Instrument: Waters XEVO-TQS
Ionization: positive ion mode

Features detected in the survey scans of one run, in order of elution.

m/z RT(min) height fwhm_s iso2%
265.902 6.92 3.5e7 16 -
267.823 6.92 3.4e7 14 -
265.390 6.92 3.3e7 14 -
267.631 6.92 3.2e7 14 -
265.454 6.92 3.1e7 16 -
267.439 6.92 3.0e7 14 -
266.030 6.92 3.0e7 14 -
267.951 6.92 3.0e7 14 -
265.966 6.92 3.0e7 14 -
267.887 6.92 2.9e7 14 -
267.375 6.92 2.8e7 14 -
265.326 6.92 2.7e7 14 -
266.094 6.92 2.3e7 14 -
265.262 6.92 2.3e7 14 -
326.838 6.92 1.7e7 14 -
147.359 6.95 4.8e7 88 -
146.143 6.95 3.5e7 33 -
145.887 6.98 4.2e7 33 -
145.759 7.09 4.7e7 33 -
267.759 7.09 3.2e7 31 -
145.375 7.12 8.4e7 80 -
145.567 7.12 4.0e7 33 -
146.271 7.12 4.0e7 31 -
145.503 7.12 3.7e7 31 -
145.823 7.15 4.6e7 33 -
146.015 7.15 4.2e7 31 -
145.439 7.15 3.8e7 33 -
363.323 7.26 3.2e7 16 -
253.357 7.29 8.3e7 14 -
252.269 7.29 8.1e7 12 -
423.683 7.29 6.9e7 12 -
423.875 7.29 6.8e7 10 -
423.811 7.29 6.7e7 12 -
423.747 7.29 6.7e7 12 -
423.555 7.29 6.5e7 12 -
423.619 7.29 6.5e7 12 -
421.635 7.29 6.5e7 10 -
421.571 7.29 6.3e7 14 -
421.379 7.29 6.2e7 22 -
421.891 7.29 6.2e7 8 -
421.507 7.29 6.1e7 16 -
423.491 7.29 6.0e7 12 -
423.363 7.29 5.9e7 12 -
421.699 7.29 5.8e7 8 -
423.939 7.29 5.7e7 12 -
423.427 7.29 5.7e7 12 -
421.315 7.29 5.6e7 10 -
421.443 7.29 5.6e7 18 -
421.251 7.29 5.5e7 16 -
421.763 7.29 5.5e7 16 -
424.003 7.29 5.4e7 10 -
658.209 7.29 5.2e7 14 -
363.259 7.29 4.6e7 22 -
421.187 7.29 4.5e7 10 -
699.815 7.29 4.5e7 16 -
699.495 7.29 4.4e7 12 -
699.943 7.29 4.3e7 14 -
702.119 7.29 4.3e7 12 -
701.799 7.29 4.3e7 12 -
702.183 7.29 4.2e7 12 -
701.927 7.29 4.2e7 10 -
701.991 7.29 4.2e7 12 -
702.055 7.29 4.1e7 12 -
614.044 7.32 6.1e7 12 -
658.273 7.32 5.7e7 16 -
657.953 7.32 5.7e7 12 -
614.108 7.32 5.7e7 10 -
614.236 7.32 5.7e7 10 -
613.979 7.32 5.6e7 12 -
614.171 7.32 5.6e7 10 -
658.145 7.32 5.4e7 14 -
658.081 7.32 5.4e7 14 -
658.401 7.32 5.3e7 14 -
658.017 7.32 5.3e7 14 -
657.761 7.32 5.3e7 16 -
614.300 7.32 5.2e7 10 -
699.559 7.32 5.1e7 14 -
657.889 7.32 5.1e7 14 -
658.337 7.32 5.0e7 14 -
657.825 7.32 4.9e7 14 -
699.623 7.32 4.9e7 12 -
699.687 7.32 4.8e7 14 -
658.465 7.32 4.6e7 12 -
657.697 7.32 4.5e7 16 -
658.529 7.32 4.2e7 12 -
699.751 7.32 4.1e7 16 -
658.657 7.32 4.1e7 12 -
699.879 7.32 3.9e7 16 -
700.007 7.32 3.8e7 16 -
700.135 7.32 3.5e7 16 -
658.721 7.32 3.5e7 12 -
700.071 7.32 3.4e7 14 -
657.633 7.32 3.2e7 14 -
613.915 7.36 5.3e7 10 -
526.096 7.39 6.9e7 10 -
526.224 7.39 6.8e7 10 -
526.160 7.39 6.8e7 10 -
526.032 7.39 6.5e7 10 -
525.968 7.39 6.4e7 10 -
526.288 7.39 6.2e7 10 -
